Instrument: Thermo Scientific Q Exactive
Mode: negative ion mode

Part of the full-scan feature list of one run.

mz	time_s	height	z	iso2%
576.758	791	6.7e4	-	-
317.828	791	6.2e4	-	-
322.830	791	4.9e4	-	-
215.010	791	4.8e4	-	-
144.067	791	4.8e4	-	-
226.830	791	4.5e4	-	-
198.884	791	4.1e4	-	-
316.827	791	4.0e4	-	-
270.926	792	3.1e5	-	-
216.854	792	2.4e5	-	-
135.895	792	2.3e5	-	-
343.898	792	2.2e5	-	-
88.988	792	2.0e5	-	-
341.897	792	1.7e5	-	-
340.899	792	1.7e5	-	-
358.841	792	1.5e5	-	-
218.942	792	1.3e5	-	-
337.900	792	1.3e5	-	-
141.070	792	1.1e5	-	-
253.914	792	1.0e5	-	-
158.939	792	9.1e4	-	-
116.969	792	8.7e4	-	-
254.911	792	8.6e4	-	-
478.790	792	8.4e4	-	-
137.892	792	6.7e4	-	-
339.898	792	6.7e4	-	-
116.889	792	5.3e4	-	-
217.854	792	5.0e4	-	-
112.937	792	4.8e4	-	-
380.823	792	4.8e4	-	-
316.890	792	4.3e4	-	-
326.111	792	4.1e4	-	-
271.925	792	3.8e4	-	-
110.025	792	3.8e4	-	-
217.976	794	3.8e5	-	-
100.934	794	2.7e5	-	-
173.986	794	2.6e5	-	-
133.014	794	2.5e5	-	-
196.903	794	2.5e5	-	-
155.976	794	2.4e5	-	-
